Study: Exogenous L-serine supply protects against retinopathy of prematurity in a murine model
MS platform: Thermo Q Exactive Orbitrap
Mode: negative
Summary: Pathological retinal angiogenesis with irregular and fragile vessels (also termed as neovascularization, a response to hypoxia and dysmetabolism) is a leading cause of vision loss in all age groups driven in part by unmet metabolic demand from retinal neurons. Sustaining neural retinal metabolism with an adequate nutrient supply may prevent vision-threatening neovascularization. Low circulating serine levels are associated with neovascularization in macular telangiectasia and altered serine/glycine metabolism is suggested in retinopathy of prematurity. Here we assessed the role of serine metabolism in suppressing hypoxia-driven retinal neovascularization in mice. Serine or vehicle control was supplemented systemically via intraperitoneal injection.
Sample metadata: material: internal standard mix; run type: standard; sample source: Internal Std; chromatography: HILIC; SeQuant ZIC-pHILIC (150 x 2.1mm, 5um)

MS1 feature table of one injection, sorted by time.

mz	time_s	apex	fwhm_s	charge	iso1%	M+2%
106.020	891	8.1e3	37	-	-	-
116.950	893	6.7e3	22	-	-	-
230.529	894	2.5e4	10	-	-	-
118.993	894	1.3e4	33	-	-	-
93.008	894	9.0e3	44	-	-	-
535.084	895	9.7e3	12	2	50	-
462.066	895	7.6e3	10	-	-	-
162.892	895	7.4e3	18	-	-	-
94.996	898	4.2e4	45	-	-	-
238.869	898	3.4e4	10	-	-	-
237.870	898	3.1e4	15	-	-	-
234.871	898	2.7e4	14	-	-	-
172.998	898	2.3e4	55	-	-	-
236.869	898	1.7e4	15	-	-	-
242.872	898	1.7e4	10	-	-	-
239.870	898	1.6e4	14	-	-	-
160.891	898	8.5e3	11	-	-	-
112.958	898	6.2e3	11	-	-	-
172.916	899	2.2e4	33	-	-	-
79.956	901	8.0e3	18	-	-	-
154.981	902	1.2e4	25	-	-	-
216.920	902	9.3e3	18	-	-	-
176.950	902	7.3e3	8	-	-	-
78.364	902	7.3e3	58	-	-	-
106.059	904	8.6e3	63	-	-	-
113.935	904	7.2e3	11	-	-	-
114.932	905	3.3e4	14	-	-	-
175.061	905	1.6e4	36	-	-	-
200.944	905	7.9e3	5	-	-	-
132.038	906	6.5e3	29	-	-	-
196.903	909	1.0e4	43	-	-	-
116.950	909	1.0e4	27	-	-	-
350.859	909	8.1e3	23	-	-	-
274.890	909	6.8e3	56	-	-	-
143.914	910	1.5e4	62	-	-	-
196.901	910	1.4e4	76	-	-	-
177.902	910	1.1e4	115	-	-	-
176.894	910	7.4e3	41	-	-	-
142.040	910	7.0e3	33	-	-	-
95.984	910	6.6e3	73	-	-	-
192.910	912	3.4e4	38	-	-	-
99.925	912	2.8e4	33	-	-	-
236.952	912	1.4e4	25	-	-	-
118.926	913	1.7e4	45	-	-	-
121.028	913	1.5e4	169	-	-	-
273.882	913	1.1e4	54	-	-	-
165.018	914	3.6e4	152	1	10	-
209.008	914	3.2e4	10	-	-	-
196.928	914	1.8e4	98	-	-	-
172.915	917	2.8e4	26	-	-	-
173.082	917	1.5e4	19	-	-	-
106.020	917	1.3e4	37	-	-	-
117.019	917	8.9e3	18	-	-	-
241.083	917	8.0e3	18	-	-	-
110.043	917	6.9e3	36	-	-	-
98.035	917	6.6e3	18	-	-	-
259.889	919	1.5e4	7	-	-	-
196.975	919	8.6e3	10	-	-	-
84.458	920	7.9e3	18	-	-	-
185.867	920	6.9e3	18	-	-	-
132.867	923	7.6e3	24	-	-	-
154.911	927	1.4e4	37	-	-	-
120.019	928	3.7e4	37	-	-	-
172.062	928	2.3e4	57	-	-	-
161.046	928	2.0e4	18	-	-	-
146.035	928	1.4e4	23	-	-	-
117.019	928	1.3e4	7	-	-	-
228.914	928	1.3e4	72	-	-	-
148.061	928	9.1e3	12	-	-	-
140.045	928	8.6e3	21	-	-	-
199.061	928	8.5e3	14	-	-	-
79.029	928	7.6e3	25	-	-	-
69.008	928	7.4e3	17	-	-	-
78.364	928	7.1e3	52	-	-	-
135.028	931	2.2e4	209	-	-	-
176.928	931	1.9e4	96	-	-	-
78.973	932	6.7e3	111	-	-	-
172.997	934	1.9e4	8	-	-	-
163.072	934	8.8e3	29	-	-	-
278.000	934	7.1e3	59	-	-	-
350.860	934	6.9e3	55	-	-	-
172.916	935	2.5e4	10	-	-	-
192.902	935	8.8e3	71	-	-	-
283.030	935	8.2e3	165	-	-	-
150.937	938	1.2e4	113	-	-	-
118.926	941	1.2e4	80	-	-	-
116.950	941	6.5e3	73	-	-	-
210.930	942	1.4e4	123	-	-	-
183.010	942	7.1e3	54	-	-	-
84.458	942	6.9e3	25	-	-	-
172.915	944	2.6e4	7	-	-	-
216.050	944	1.1e4	8	-	-	-
147.028	944	1.0e4	44	-	-	-
356.048	944	9.9e3	17	-	-	-
396.864	944	6.5e3	47	-	-	-
110.023	945	3.0e4	8	-	-	-
128.034	945	1.2e4	15	-	-	-
358.017	945	1.1e4	8	-	-	-
159.526	945	9.0e3	5	-	-	-
161.046	946	1.6e4	18	-	-	-
364.026	946	1.4e4	10	-	-	-
117.019	946	8.0e3	18	-	-	-
121.020	946	7.2e3	51	-	-	-
486.136	946	6.6e3	18	-	-	-
293.179	946	6.4e3	21	-	-	-
386.007	946	6.3e3	5	-	-	-
235.952	948	1.8e4	182	-	-	-
255.879	948	8.3e3	28	-	-	-
563.110	948	6.3e3	55	-	-	-
239.104	948	6.3e3	117	-	-	-
172.999	949	2.2e4	15	-	-	-
273.882	949	8.2e3	56	-	-	-
116.904	949	6.2e3	59	-	-	-
119.039	953	1.5e4	56	-	-	-
221.030	954	3.7e4	147	-	-	-
197.996	954	1.1e4	142	-	-	-
237.088	954	6.6e3	76	-	-	-
172.914	956	2.1e4	18	-	-	-
312.898	956	1.4e4	110	-	-	-
172.928	956	9.9e3	56	-	-	-
204.912	957	1.7e4	153	-	-	-
106.060	957	9.4e3	15	-	-	-
117.019	957	8.0e3	12	-	-	-
84.457	957	7.4e3	47	-	-	-
258.902	959	6.2e3	48	-	-	-
163.072	960	9.7e3	25	-	-	-
234.928	960	8.7e3	54	-	-	-
175.953	961	9.5e3	62	-	-	-
94.996	963	4.2e4	18	-	-	-
116.024	963	1.5e4	18	-	-	-
187.107	963	1.2e4	193	-	-	-
193.072	963	1.1e4	21	-	-	-
117.019	963	9.6e3	10	-	-	-
147.029	963	9.5e3	8	-	-	-
155.035	963	8.7e3	26	-	-	-
187.072	963	6.4e3	21	-	-	-
180.076	963	6.1e3	40	-	-	-
188.964	964	1.7e4	117	-	-	-
212.093	964	9.9e3	78	-	-	-
211.073	964	9.0e3	33	-	-	-
371.867	964	8.5e3	59	-	-	-
172.050	964	8.0e3	14	-	-	-
151.061	964	8.0e3	48	-	-	-
158.035	964	6.7e3	32	-	-	-
84.019	964	6.5e3	25	-	-	-
274.880	965	1.1e4	80	-	-	-
196.935	965	8.4e3	96	-	-	-
216.088	967	2.1e4	44	-	-	-
188.057	967	1.6e4	10	-	-	-
117.019	967	1.3e4	14	-	-	-
174.066	967	1.3e4	18	-	-	-
200.057	967	1.2e4	40	-	-	-
178.061	967	1.1e4	11	-	-	-
185.046	967	9.6e3	10	-	-	-
199.061	967	9.4e3	29	-	-	-
188.093	967	8.0e3	18	-	-	-
191.056	967	7.2e3	27	-	-	-
207.088	967	6.7e3	19	-	-	-
151.050	967	6.5e3	32	-	-	-
150.030	967	6.4e3	43	-	-	-
112.039	967	6.4e3	67	-	-	-
226.949	968	1.3e4	85	-	-	-
78.364	968	6.9e3	54	-	-	-
172.916	970	2.8e4	8	-	-	-
76.957	970	1.2e4	29	-	-	-
232.083	970	6.6e3	12	-	-	-
277.144	970	6.4e3	124	-	-	-
316.927	971	7.2e3	92	-	-	-
218.975	972	1.2e4	145	-	-	-
126.030	972	1.2e4	173	-	-	-
161.046	974	1.6e4	18	-	-	-
243.099	975	1.1e4	26	-	-	-
230.104	975	1.1e4	21	-	-	-
176.082	975	8.1e3	30	-	-	-
199.073	975	7.4e3	48	-	-	-
234.931	976	2.4e4	104	-	-	-
311.901	976	2.0e4	153	-	-	-
304.927	976	1.9e4	154	-	-	-
195.938	976	1.2e4	95	-	-	-
300.903	976	7.8e3	52	-	-	-
140.964	976	7.6e3	55	-	-	-
98.035	976	6.6e3	25	-	-	-
172.999	978	2.4e4	15	-	-	-
122.966	978	1.3e4	161	-	-	-
121.020	978	6.9e3	37	-	-	-
162.959	979	2.2e4	153	-	-	-
156.954	979	2.1e4	140	-	-	-
294.887	979	1.8e4	149	-	-	-
117.000	979	9.0e3	178	-	-	-
198.990	981	2.1e4	87	-	-	-
184.993	981	1.3e4	150	-	-	-
125.034	981	1.2e4	60	-	-	-
270.880	981	6.5e3	103	-	-	-
190.929	981	6.4e3	65	-	-	-
228.931	982	1.4e4	92	-	-	-
256.960	983	4.1e4	150	-	-	-
172.997	983	2.8e4	29	-	-	-
136.935	983	1.8e4	153	-	-	-
119.039	983	1.5e4	34	-	-	-
154.981	983	1.5e4	29	-	-	-
134.959	983	8.8e3	78	-	-	-
76.981	985	1.3e4	37	-	-	-
96.008	985	8.4e3	76	-	-	-
178.982	986	4.0e4	157	-	-	-
370.868	986	2.4e4	153	-	-	-
168.979	986	1.7e4	146	-	-	-
257.960	986	7.2e3	18	-	-	-
180.957	986	7.0e3	65	-	-	-
256.913	986	6.9e3	76	-	-	-
178.933	986	6.7e3	121	-	-	-
244.960	987	2.5e4	136	-	-	-
210.913	987	2.2e4	167	-	-	-
222.914	987	1.4e4	143	-	-	-
216.921	987	1.2e4	81	-	-	-
250.905	987	1.0e4	104	-	-	-
237.088	987	7.3e3	40	-	-	-
228.957	987	7.0e3	10	-	-	-
342.997	987	6.8e3	100	-	-	-
212.937	987	6.4e3	95	-	-	-
188.938	989	1.7e4	139	-	-	-
254.906	989	1.4e4	132	-	-	-
268.907	989	6.6e3	109	-	-	-
293.890	990	2.9e4	150	1	20	14
167.982	990	2.1e4	165	-	-	-
118.992	990	1.4e4	16	-	-	-
154.911	990	1.3e4	14	-	-	-
332.883	990	7.8e3	81	-	-	-
127.050	990	6.9e3	45	-	-	-
197.993	992	3.3e4	158	-	-	-
156.950	992	1.4e4	122	-	-	-
244.905	992	1.0e4	92	-	-	-
168.081	992	6.6e3	27	-	-	-
120.019	993	4.1e4	86	-	-	-
234.920	993	4.0e4	150	-	-	-
87.044	993	8.4e3	18	-	-	-
101.005	993	8.1e3	27	-	-	-
226.072	993	7.4e3	8	-	-	-
159.030	993	7.1e3	79	-	-	-
113.034	994	8.5e3	43	-	-	-
334.937	996	2.0e4	103	-	-	-
82.040	997	3.2e4	62	-	-	-
161.046	997	2.2e4	39	-	-	-
106.020	997	1.4e4	12	-	-	-
134.071	997	1.1e4	90	-	-	-
165.077	997	1.1e4	76	-	-	-
221.807	997	6.1e3	22	-	-	-
500.151	998	9.2e3	43	-	-	-
396.864	1000	1.4e4	8	-	-	-
337.897	1000	1.4e4	5	-	-	-
414.875	1000	1.2e4	4	-	-	-
276.931	1000	8.9e3	15	-	-	-
514.166	1000	6.3e3	8	-	-	-
193.034	1000	6.2e3	19	-	-	-
254.920	1001	2.2e4	5	-	-	-
88.987	1001	1.9e4	34	-	-	-
146.035	1001	1.4e4	55	-	-	-
176.934	1001	1.4e4	7	-	-	-
356.897	1001	1.2e4	7	-	-	-
323.168	1001	1.1e4	28	-	-	-
486.135	1001	9.5e3	48	-	-	-
274.890	1001	6.5e3	8	-	-	-
456.820	1003	2.2e4	28	-	-	-
177.902	1003	1.7e4	32	-	-	-
93.008	1003	1.6e4	42	-	-	-
111.055	1003	1.5e4	27	-	-	-
299.148	1003	1.3e4	28	-	-	-
135.030	1003	1.2e4	45	-	-	-
203.093	1003	1.2e4	31	-	-	-
137.034	1003	1.2e4	98	-	-	-
174.077	1003	1.1e4	43	-	-	-
79.956	1003	1.0e4	13	-	-	-
176.894	1003	9.8e3	10	-	-	-
110.043	1003	8.9e3	29	-	-	-
94.029	1003	8.5e3	48	-	-	-
175.932	1003	8.3e3	8	-	-	-
218.103	1003	7.6e3	22	-	-	-
88.466	1003	6.7e3	49	-	-	-
296.868	1003	6.5e3	5	-	-	-
257.864	1004	4.0e4	17	-	-	-
98.955	1004	3.2e4	17	-	-	-
196.894	1004	2.1e4	17	-	-	-
274.871	1004	1.9e4	15	-	-	-
265.147	1004	1.8e4	49	-	-	-
148.924	1004	1.8e4	7	-	-	-
207.011	1004	1.6e4	22	-	-	-
262.877	1004	1.6e4	15	-	-	-
78.364	1004	1.5e4	16	-	-	-
139.937	1004	1.5e4	15	-	-	-
112.936	1004	1.5e4	19	-	-	-
280.847	1004	1.4e4	8	-	-	-
287.833	1004	1.3e4	19	-	-	-
221.808	1004	1.3e4	23	-	-	-
88.466	1004	1.1e4	23	-	-	-
222.895	1004	1.0e4	7	-	-	-
134.008	1004	1.0e4	20	-	-	-
566.718	1004	9.9e3	16	-	-	-
157.273	1004	9.5e3	23	-	-	-
410.787	1004	9.5e3	11	-	-	-
69.899	1004	9.3e3	24	-	-	-
419.846	1004	8.9e3	7	-	-	-
295.136	1004	8.8e3	13	-	-	-
300.862	1004	8.6e3	7	-	-	-
337.183	1004	8.6e3	17	-	-	-
239.908	1004	8.5e3	5	-	-	-
115.548	1004	8.5e3	39	-	-	-
309.152	1004	8.0e3	48	-	-	-
604.674	1004	7.0e3	23	-	-	-
426.941	1005	4.2e4	8	-	-	-
318.872	1005	3.9e4	9	-	-	-
420.842	1005	3.8e4	9	-	-	-
276.838	1005	2.9e4	16	-	-	-
111.008	1005	2.4e4	22	-	-	-
299.857	1005	2.4e4	9	-	-	-
82.953	1005	2.3e4	477	-	-	-
146.920	1005	2.0e4	8	-	-	-
274.953	1005	1.9e4	12	-	-	-
357.024	1005	1.9e4	8	-	-	-
434.838	1005	1.9e4	24	-	-	-
300.854	1005	1.7e4	11	-	-	-
400.871	1005	1.7e4	8	-	-	-
342.865	1005	1.6e4	12	-	-	-
474.811	1005	1.6e4	9	-	-	-
538.728	1005	1.6e4	9	-	-	-
338.850	1005	1.6e4	17	-	-	-
338.816	1005	1.5e4	5	-	-	-
436.892	1005	1.4e4	12	-	-	-
95.975	1005	1.4e4	37	-	-	-
762.652	1005	1.3e4	8	-	-	-
454.812	1005	1.3e4	8	-	-	-
740.671	1005	1.3e4	5	-	-	-
84.454	1005	1.2e4	24	-	-	-
224.877	1005	1.2e4	28	-	-	-
406.882	1005	1.2e4	11	-	-	-
183.010	1005	1.2e4	15	-	-	-
556.768	1005	1.1e4	5	-	-	-
160.928	1005	9.6e3	9	-	-	-
353.215	1005	9.3e3	26	-	-	-
175.936	1005	9.3e3	12	-	-	-
498.819	1005	9.1e3	8	-	-	-
629.085	1005	8.4e3	16	-	-	-
294.848	1005	8.0e3	13	-	-	-
462.189	1005	7.6e3	12	-	-	-
241.216	1005	7.6e3	30	-	-	-
353.864	1005	7.6e3	34	-	-	-
78.334	1005	7.0e3	20	-	-	-
253.914	1005	6.6e3	15	-	-	-
345.129	1005	6.2e3	37	-	-	-
279.846	1007	3.3e4	16	-	-	-
358.850	1007	2.7e4	19	-	-	-
143.914	1007	1.8e4	19	-	-	-
516.746	1007	1.5e4	8	-	-	-
84.455	1007	1.4e4	12	-	-	-
157.930	1007	1.2e4	8	-	-	-
109.941	1007	1.1e4	18	-	-	-
220.880	1007	1.0e4	13	-	-	-
237.879	1007	9.4e3	13	-	-	-
169.051	1007	9.4e3	43	-	-	-
69.899	1007	7.8e3	27	-	-	-
905.886	1007	7.1e3	11	-	-	-
278.871	1007	6.9e3	20	-	-	-
78.364	1007	6.6e3	23	-	-	-
85.998	1007	6.2e3	19	-	-	-
100.039	1007	6.1e3	53	-	-	-
171.066	1008	4.1e4	56	1	14	-
147.066	1008	3.7e4	24	-	-	-
159.066	1008	3.7e4	52	-	-	-
105.045	1008	3.5e4	72	-	-	-
175.061	1008	3.3e4	38	-	-	-
313.164	1008	3.2e4	28	1	32	-
124.050	1008	3.0e4	11	-	-	-
177.077	1008	2.7e4	24	-	-	-
162.066	1008	2.6e4	66	-	-	-
160.050	1008	2.5e4	35	-	-	-
172.062	1008	2.3e4	27	-	-	-
190.072	1008	2.2e4	16	-	-	-
121.039	1008	2.2e4	120	-	-	-
198.077	1008	2.1e4	24	-	-	-
144.055	1008	2.0e4	34	-	-	-
396.834	1008	2.0e4	9	-	-	-
89.013	1008	1.6e4	13	-	-	-
119.024	1008	1.5e4	24	-	-	-
200.093	1008	1.4e4	20	-	-	-
164.045	1008	1.4e4	26	-	-	-
313.174	1008	1.3e4	26	-	-	-
225.088	1008	1.2e4	26	-	-	-
243.099	1008	1.2e4	8	-	-	-
191.093	1008	1.1e4	19	-	-	-
115.002	1008	1.1e4	19	-	-	-
183.066	1008	1.1e4	85	-	-	-
394.817	1008	1.1e4	24	-	-	-
99.019	1008	1.1e4	41	-	-	-
164.082	1008	1.1e4	22	-	-	-
421.777	1008	1.0e4	16	-	-	-
156.055	1008	1.0e4	15	-	-	-
177.920	1008	9.9e3	16	-	-	-
88.467	1008	9.5e3	15	-	-	-
196.062	1008	9.3e3	42	-	-	-
252.099	1008	9.0e3	18	-	-	-
119.060	1008	8.9e3	65	-	-	-
176.082	1008	8.7e3	22	-	-	-
